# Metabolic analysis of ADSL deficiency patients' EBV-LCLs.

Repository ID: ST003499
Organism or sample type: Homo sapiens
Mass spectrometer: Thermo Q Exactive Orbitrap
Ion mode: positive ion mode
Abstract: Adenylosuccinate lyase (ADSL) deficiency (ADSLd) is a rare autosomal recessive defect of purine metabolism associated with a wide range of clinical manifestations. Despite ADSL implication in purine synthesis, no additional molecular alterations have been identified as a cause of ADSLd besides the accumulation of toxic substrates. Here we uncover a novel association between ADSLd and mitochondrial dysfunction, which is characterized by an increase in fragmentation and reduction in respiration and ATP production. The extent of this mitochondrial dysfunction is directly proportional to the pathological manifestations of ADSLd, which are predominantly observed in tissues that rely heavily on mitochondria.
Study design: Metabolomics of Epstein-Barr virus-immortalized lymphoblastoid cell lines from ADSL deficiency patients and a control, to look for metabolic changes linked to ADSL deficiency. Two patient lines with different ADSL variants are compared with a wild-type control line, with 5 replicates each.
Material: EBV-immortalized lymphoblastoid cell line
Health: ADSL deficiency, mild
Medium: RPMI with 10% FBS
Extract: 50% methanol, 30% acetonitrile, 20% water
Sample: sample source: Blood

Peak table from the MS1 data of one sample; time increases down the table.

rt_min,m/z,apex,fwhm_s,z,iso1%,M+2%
1.27,863.634,4.2e5,18,-,-,-
1.27,779.540,3.6e5,14,-,-,-
1.27,854.571,3.5e5,7,-,-,-
1.27,743.541,3.1e5,25,-,-,-
1.27,576.377,2.6e5,7,-,-,-
1.27,664.430,2.2e5,6,-,-,-
1.29,818.605,1.1e6,12,1,49,-
1.29,820.585,8.5e5,14,-,-,-
1.29,824.614,7.2e5,16,1,60,-
1.29,562.325,6.8e5,11,-,-,-
1.29,87.623,4.5e5,6,-,-,-
1.29,780.588,4.3e5,12,1,46,-
1.29,742.572,3.5e5,20,1,44,-
1.29,90.066,3.5e5,11,-,-,-
1.29,728.558,3.3e5,9,-,-,-
1.29,81.618,3.3e5,5,-,-,-
1.29,89.842,3.0e5,11,-,-,-
1.29,760.366,3.0e5,14,-,-,-
1.29,684.202,2.6e5,10,-,-,-
1.29,592.372,2.3e5,6,-,-,-
1.29,723.513,1.5e5,11,-,-,-
1.31,692.523,1.0e6,18,1,54,-
1.31,87.398,9.5e5,20,-,-,-
1.31,606.352,8.9e5,9,1,34,-
1.31,87.511,5.8e5,16,-,-,-
1.31,190.050,5.7e5,23,-,-,-
1.31,864.644,5.7e5,10,1,47,-
1.31,650.376,5.3e5,11,-,-,-
1.31,842.660,4.5e5,20,-,-,-
1.31,694.403,4.2e5,9,-,-,-
1.31,856.583,4.2e5,9,1,51,-
1.31,738.430,4.1e5,9,-,-,-
1.31,468.390,4.1e5,10,-,-,-
1.31,422.326,3.6e5,8,-,-,-
1.31,803.633,3.2e5,8,-,-,-
1.31,614.483,3.1e5,9,-,-,-
1.31,678.477,3.0e5,13,-,-,-
1.31,425.364,2.5e5,5,-,-,-
1.31,87.735,1.9e5,10,-,-,-
1.31,89.618,1.4e5,8,-,-,-
1.31,90.178,1.3e5,9,-,-,-
1.31,89.952,1.2e5,5,-,-,-
1.34,81.394,1.1e6,16,-,-,-
1.34,716.558,1.1e6,18,1,53,-
1.34,822.599,1.0e6,12,1,50,-
1.34,770.604,9.8e5,19,1,51,-
1.34,716.522,8.0e5,13,1,55,-
1.34,862.630,7.8e5,18,-,-,-
1.34,742.537,7.4e5,14,-,-,-
1.34,664.527,7.1e5,19,1,36,-
1.34,822.635,6.0e5,11,1,49,-
1.34,84.285,5.3e5,15,-,-,-
1.34,532.384,4.9e5,13,-,-,-
1.34,556.441,4.8e5,9,-,-,-
1.34,81.506,4.6e5,15,-,-,-
1.34,403.233,4.3e5,10,-,-,-
1.34,700.571,4.2e5,20,-,-,-
1.34,81.618,4.0e5,11,-,-,-
1.34,417.285,4.0e5,8,-,-,-
1.34,702.540,3.9e5,12,-,-,-
1.34,84.283,3.9e5,16,-,-,-
1.34,785.649,3.5e5,10,-,-,-
1.34,190.145,3.5e5,15,-,-,-
1.34,78.502,3.5e5,19,-,-,-
1.34,480.157,3.3e5,8,-,-,-
1.34,87.176,3.3e5,11,-,-,-
1.34,84.732,3.0e5,14,-,-,-
1.34,474.274,2.9e5,11,-,-,-
1.34,87.174,2.0e5,12,-,-,-
1.34,90.290,1.8e5,6,-,-,-
1.34,81.730,1.6e5,9,-,-,-
1.34,600.468,1.6e5,9,-,-,-
1.34,82.951,1.5e5,8,-,-,-
1.34,87.734,1.4e5,15,-,-,-
1.34,653.927,1.3e5,5,-,-,-
1.36,804.552,8.8e5,13,1,61,-
1.36,434.311,8.6e5,14,-,-,-
1.36,772.620,8.3e5,18,1,59,28
1.36,81.393,8.1e5,16,-,-,-
1.36,728.521,7.9e5,21,1,73,-
1.36,392.265,7.8e5,15,-,-,-
1.36,305.159,7.3e5,9,-,-,-
1.36,826.630,6.5e5,10,1,45,24
1.36,413.266,6.1e5,11,-,-,-
1.36,811.667,5.6e5,16,-,-,-
1.36,779.576,5.1e5,21,-,-,-
1.36,87.509,5.0e5,16,-,-,-
1.36,778.536,4.7e5,16,-,-,-
1.36,764.558,4.7e5,21,-,-,-
1.36,512.416,4.5e5,15,-,-,-
1.36,722.509,4.5e5,10,-,-,-
1.36,518.299,4.4e5,14,-,-,-
1.36,78.504,4.3e5,15,-,-,-
1.36,830.567,4.3e5,11,-,-,-
1.36,731.606,4.1e5,15,-,-,-
1.36,741.525,4.0e5,11,-,-,-
1.36,444.332,3.6e5,13,-,-,-
1.36,848.615,3.6e5,8,-,-,-
1.36,702.505,3.2e5,10,-,-,-
1.36,81.504,3.2e5,15,-,-,-
1.36,634.452,3.2e5,8,-,-,-
1.36,494.347,3.1e5,11,-,-,-
1.36,86.952,2.9e5,14,-,-,-
1.36,570.457,2.6e5,11,-,-,-
1.36,717.590,2.5e5,9,-,-,-
1.36,84.730,2.5e5,13,-,-,-
1.36,819.572,2.3e5,11,-,-,-
1.36,86.950,2.1e5,10,-,-,-
1.36,89.841,1.8e5,12,-,-,-
1.36,90.065,1.6e5,14,-,-,-
1.36,78.615,1.4e5,5,-,-,-
1.36,89.617,1.4e5,9,-,-,-
1.36,81.729,1.2e5,8,-,-,-
1.36,212.100,1.1e5,6,-,-,-
1.38,690.542,9.3e5,15,1,45,-
1.38,458.348,9.1e5,11,1,27,-
1.38,692.557,9.1e5,20,1,52,-
1.38,327.141,6.2e5,9,-,-,-
1.38,184.073,5.7e5,23,-,-,-
1.38,380.337,4.6e5,16,-,-,-
1.38,488.358,4.5e5,9,-,-,-
1.38,590.426,4.1e5,13,-,-,-
1.38,424.363,4.1e5,25,-,-,-
1.38,620.436,4.0e5,13,-,-,-
1.38,712.526,4.0e5,10,-,-,-
1.38,464.285,4.0e5,15,-,-,-
1.38,821.587,3.5e5,16,-,-,-
1.38,690.506,3.2e5,15,-,-,-
1.38,396.332,3.1e5,6,-,-,-
1.40,816.639,9.2e5,21,1,32,-
1.40,776.608,7.4e5,16,-,-,-
1.40,502.374,6.8e5,14,-,-,-
1.40,689.558,6.3e5,18,-,-,-
1.40,414.321,6.2e5,13,-,-,-
1.40,546.400,5.3e5,19,-,-,-
1.40,576.410,4.8e5,13,-,-,-
1.40,432.238,4.2e5,13,-,-,-
1.40,526.431,3.9e5,14,-,-,-
1.40,437.374,3.7e5,14,-,-,-
1.40,389.112,3.6e5,11,-,-,-
1.40,370.295,3.6e5,16,-,-,-
1.40,205.086,3.3e5,10,-,-,-
1.40,449.349,3.3e5,9,-,-,-
1.40,716.436,3.0e5,8,-,-,-
1.40,729.590,2.5e5,6,-,-,-
1.40,295.227,1.5e5,8,-,-,-
1.40,82.951,1.2e5,10,-,-,-
1.42,267.172,9.9e5,10,-,-,-
1.42,98.984,4.7e5,57,-,-,-
1.42,185.081,4.5e5,16,-,-,-
1.42,755.539,4.5e5,37,-,-,-
1.42,500.322,4.2e5,9,-,-,-
1.42,421.317,4.0e5,16,-,-,-
1.42,311.185,3.9e5,11,-,-,-
1.42,650.897,3.7e5,11,-,-,-
1.42,738.542,3.6e5,14,-,-,-
1.42,308.279,3.5e5,8,-,-,-
1.42,78.174,3.4e5,20,-,-,-
1.42,406.280,3.2e5,8,-,-,-
1.44,584.356,8.0e5,11,-,-,-
1.44,387.180,7.0e5,10,-,-,-
1.44,562.344,6.6e5,14,2,63,-
1.44,606.371,6.1e5,13,2,68,-
1.44,277.128,5.5e5,8,-,-,-
1.44,407.302,5.3e5,11,-,-,-
1.44,209.154,5.1e5,15,-,-,-
1.44,672.409,5.0e5,14,2,53,-
1.44,476.323,4.2e5,13,-,-,-
1.44,322.186,4.2e5,18,-,-,-
1.44,255.159,4.0e5,14,-,-,-
1.44,496.421,3.4e5,15,-,-,-
1.44,239.164,3.4e5,8,-,-,-
1.44,272.186,3.3e5,13,-,-,-
1.44,125.000,2.9e5,8,-,-,-
1.44,703.510,2.5e5,14,-,-,-
1.44,400.306,2.3e5,11,-,-,-
1.44,205.144,2.2e5,13,-,-,-
1.46,628.382,6.9e5,10,2,39,-
1.46,334.186,6.2e5,14,-,-,-
1.46,428.300,5.5e5,10,-,-,-
1.46,323.185,4.3e5,10,-,-,-
1.46,358.222,4.1e5,18,-,-,-
1.46,376.234,3.6e5,13,-,-,-
1.46,350.327,3.3e5,13,-,-,-
1.46,237.149,2.4e5,8,-,-,-
1.46,183.138,2.4e5,14,-,-,-
1.48,316.212,8.7e5,10,-,-,-
1.48,318.191,7.4e5,13,-,-,-
1.48,608.385,6.8e5,8,-,-,-
1.48,518.318,6.2e5,11,-,-,-
1.48,650.397,4.3e5,11,-,-,-
1.48,652.411,4.2e5,9,-,-,-
1.48,320.207,3.8e5,10,-,-,-
1.48,198.185,3.7e5,11,-,-,-
1.48,288.253,3.3e5,10,-,-,-
1.48,118.065,3.0e5,15,-,-,-
1.48,648.379,2.8e5,6,-,-,-
1.48,78.173,2.7e5,14,-,-,-
1.48,438.298,2.6e5,8,-,-,-
1.48,283.154,2.2e5,8,-,-,-
1.48,304.212,2.2e5,6,-,-,-
1.48,290.196,2.2e5,9,-,-,-
1.48,241.143,2.1e5,10,-,-,-
1.50,243.183,9.8e5,11,-,-,-
1.50,123.081,7.6e5,14,-,-,-
1.50,357.088,6.7e5,8,-,-,-
1.50,540.330,6.6e5,13,2,62,-
1.50,508.376,5.8e5,13,-,-,-
1.50,224.186,5.5e5,6,-,-,-
1.50,274.165,5.5e5,9,-,-,-
1.50,192.138,5.0e5,10,-,-,-
1.50,267.159,4.7e5,11,-,-,-
1.50,227.128,4.6e5,10,-,-,-
1.50,482.324,4.5e5,11,-,-,-
1.50,181.122,4.3e5,13,-,-,-
1.50,195.138,4.1e5,14,-,-,-
1.50,584.858,3.7e5,11,-,-,-
1.50,332.207,3.7e5,9,-,-,-
1.50,109.065,3.5e5,16,-,-,-
1.50,392.228,3.4e5,13,-,-,-
1.50,251.164,3.3e5,10,-,-,-
1.50,239.128,3.0e5,13,-,-,-
1.50,316.176,2.9e5,15,-,-,-
1.50,225.149,2.8e5,10,-,-,-
1.50,286.165,2.8e5,10,-,-,-
1.50,185.117,2.8e5,18,-,-,-
1.50,158.154,2.4e5,145,-,-,-
1.50,151.112,2.3e5,8,-,-,-
1.50,380.228,2.3e5,10,-,-,-
1.50,253.143,2.2e5,13,-,-,-
1.50,211.169,2.1e5,6,-,-,-
1.50,480.308,1.9e5,11,-,-,-
1.52,520.333,9.8e5,9,-,-,-
1.52,564.359,8.9e5,9,-,-,-
1.52,211.133,5.4e5,10,-,-,-
1.52,496.304,5.3e5,10,-,-,-
1.52,466.329,5.0e5,13,-,-,-
1.52,109.101,4.5e5,18,-,-,-
1.52,272.149,4.2e5,13,-,-,-
1.52,214.180,4.1e5,8,-,-,-
1.52,325.249,4.0e5,9,-,-,-
1.52,111.080,3.7e5,11,-,-,-
1.52,97.065,3.6e5,15,-,-,-
1.52,288.180,3.5e5,19,-,-,-
1.52,348.202,3.1e5,13,-,-,-
1.52,474.291,3.0e5,10,-,-,-
1.52,229.143,3.0e5,10,-,-,-
1.52,242.175,2.8e5,9,-,-,-
1.52,306.191,2.7e5,11,-,-,-
1.52,125.096,2.3e5,16,-,-,-
1.52,494.324,2.1e5,9,-,-,-
1.54,476.307,1.1e6,8,1,30,-
1.54,290.160,1.0e6,8,-,-,-
1.54,336.202,8.5e5,8,-,-,-
1.54,251.185,7.2e5,11,-,-,-
1.54,434.339,5.9e5,11,-,-,-
1.54,480.345,5.8e5,10,-,-,-
1.54,153.091,5.7e5,14,-,-,-
1.54,246.116,5.0e5,6,-,-,-
1.54,276.144,4.7e5,5,-,-,-
1.54,400.342,4.4e5,9,-,-,-
1.54,262.165,4.2e5,11,-,-,-
1.54,171.102,3.7e5,10,-,-,-
1.54,292.175,3.7e5,9,-,-,-
1.54,399.358,3.5e5,6,-,-,-
1.54,227.164,3.3e5,10,-,-,-
1.54,516.301,3.3e5,6,-,-,-
1.54,311.233,3.2e5,5,-,-,-
1.54,179.107,3.1e5,9,-,-,-
1.54,560.328,3.0e5,8,-,-,-
1.54,165.091,2.7e5,16,-,-,-
1.54,472.275,2.4e5,6,-,-,-
1.54,302.160,2.4e5,15,-,-,-
1.54,223.133,2.0e5,9,-,-,-
1.54,271.154,2.0e5,8,-,-,-
1.57,371.327,1.0e6,8,1,21,-
1.57,171.149,6.1e5,298,-,-,-
1.57,180.102,5.7e5,15,-,-,-
1.57,169.086,5.1e5,18,-,-,-
1.57,278.160,5.0e5,8,-,-,-
1.57,304.175,4.9e5,13,-,-,-
1.57,324.202,4.2e5,8,-,-,-
1.57,197.117,3.8e5,16,-,-,-
1.57,200.165,3.7e5,9,-,-,-
1.57,186.149,3.6e5,10,-,-,-
1.57,260.149,3.4e5,14,-,-,-
1.57,101.060,3.2e5,13,-,-,-
1.57,115.075,2.8e5,18,-,-,-
1.57,248.150,2.5e5,9,-,-,-
1.57,837.547,2.4e5,18,-,-,-
1.57,139.112,2.2e5,22,-,-,-
1.57,249.134,2.1e5,10,-,-,-
1.59,179.128,9.4e5,5,-,-,-
1.59,183.102,8.1e5,9,-,-,-
1.59,230.175,3.9e5,13,-,-,-
1.59,272.258,3.4e5,6,-,-,-
1.59,230.248,3.1e5,6,-,-,-
1.59,141.091,2.9e5,16,-,-,-
1.59,805.555,1.9e5,20,-,-,-
1.59,856.582,1.7e5,10,-,-,-
1.61,172.133,1.1e6,6,-,-,-
1.61,193.144,9.0e5,8,-,-,-
1.61,283.175,5.7e5,5,-,-,-
1.61,155.107,3.9e5,16,-,-,-
1.61,256.166,3.4e5,9,-,-,-
1.61,164.074,3.4e5,5,-,-,-
1.61,276.180,2.6e5,11,-,-,-
1.63,256.175,1.0e6,5,-,-,-
1.63,416.213,9.3e5,4,-,-,-
1.63,167.107,5.8e5,16,-,-,-
1.63,122.096,4.8e5,18,-,-,-
1.63,313.176,4.4e5,13,-,-,-
1.63,261.121,4.1e5,10,-,-,-
1.63,234.134,3.8e5,161,-,-,-
1.63,216.159,3.8e5,8,-,-,-
1.63,218.139,3.5e5,10,-,-,-
1.63,200.128,2.9e5,8,-,-,-
1.63,246.134,2.8e5,10,-,-,-
1.63,258.170,2.7e5,14,-,-,-
1.63,199.097,2.6e5,5,-,-,-
1.63,158.118,2.6e5,10,-,-,-
1.63,214.108,2.1e5,10,-,-,-
1.63,212.128,2.0e5,8,-,-,-
1.63,815.692,1.6e5,19,-,-,-
1.65,372.186,1.0e6,5,-,-,-
1.65,186.113,1.0e6,10,-,-,-
1.65,139.018,9.4e5,5,-,-,-
1.65,152.071,9.1e5,4,-,-,-
1.65,231.124,8.7e5,6,-,-,-
1.65,188.128,8.6e5,8,-,-,-
1.65,229.155,8.4e5,5,-,-,-
1.65,228.123,6.1e5,6,-,-,-
1.65,328.160,5.7e5,5,-,-,-
1.65,225.135,4.9e5,5,-,-,-
1.65,184.133,3.7e5,11,-,-,-
1.65,216.123,3.6e5,13,-,-,-
1.65,144.066,3.1e5,5,-,-,-
1.65,212.082,3.1e5,16,-,-,-
1.65,126.091,3.0e5,6,-,-,-
1.65,204.123,3.0e5,11,-,-,-
1.65,198.113,2.9e5,10,-,-,-
1.65,244.118,2.9e5,14,-,-,-
1.65,142.123,2.6e5,5,-,-,-
1.65,156.138,2.6e5,8,-,-,-
1.65,72.044,2.6e5,9,-,-,-
1.65,252.144,2.4e5,26,-,-,-
1.65,814.560,2.3e5,19,-,-,-
1.65,232.118,2.2e5,8,-,-,-
1.65,242.139,2.0e5,8,-,-,-
1.65,791.568,1.9e5,16,-,-,-
1.67,213.113,5.9e5,22,-,-,-
1.67,158.081,3.3e5,10,-,-,-
1.67,145.097,3.3e5,19,-,-,-
1.67,128.071,3.2e5,23,-,-,-
1.67,196.097,3.2e5,13,-,-,-
1.67,142.086,3.0e5,9,-,-,-
1.67,156.102,2.9e5,8,-,-,-
1.67,173.092,2.0e5,5,-,-,-
1.67,206.140,2.0e5,9,-,-,-
1.67,187.108,1.9e5,14,-,-,-
1.69,180.044,3.6e5,28,-,-,-
1.69,154.086,2.4e5,13,-,-,-
1.69,494.348,2.4e5,20,-,-,-
1.69,176.092,2.1e5,16,-,-,-
1.69,217.118,1.9e5,8,-,-,-
1.69,215.103,1.5e5,13,-,-,-
1.71,160.097,3.5e5,21,-,-,-
1.71,170.081,2.9e5,9,-,-,-
1.71,111.067,2.9e5,45,-,-,-
1.71,367.336,2.6e5,19,-,-,-
1.71,725.557,2.4e5,29,-,-,-
1.71,116.071,2.4e5,46,-,-,-
1.71,144.102,2.1e5,9,-,-,-
1.71,186.124,1.9e5,8,-,-,-
1.71,500.322,1.7e5,19,-,-,-
1.71,722.560,1.6e5,8,-,-,-
1.71,129.066,1.6e5,11,-,-,-
1.71,168.066,1.5e5,13,-,-,-
1.74,139.018,1.1e6,24,-,-,-
1.74,242.100,1.0e6,8,-,-,-
1.74,189.123,9.7e5,31,-,-,-
1.74,216.066,8.9e5,29,-,-,-
1.74,86.060,6.3e5,34,-,-,-
1.74,157.170,6.1e5,48,-,-,-
1.74,193.095,3.7e5,15,-,-,-
1.74,275.104,3.1e5,30,-,-,-
1.74,156.081,2.5e5,20,-,-,-
1.74,127.087,2.1e5,15,-,-,-
1.74,235.913,1.9e5,13,-,-,-
1.74,204.087,1.8e5,20,-,-,-
1.74,180.159,1.3e5,11,-,-,-
1.76,247.129,1.8e5,9,-,-,-
1.78,102.074,6.4e5,24,-,-,-
1.78,212.086,4.7e5,25,-,-,-
1.78,105.074,4.6e5,30,-,-,-
1.78,233.915,2.8e5,30,-,-,-
1.78,152.047,2.3e5,30,-,-,-
1.78,198.087,2.0e5,8,-,-,-
1.78,140.071,1.5e5,13,-,-,-
1.78,174.076,1.4e5,13,-,-,-
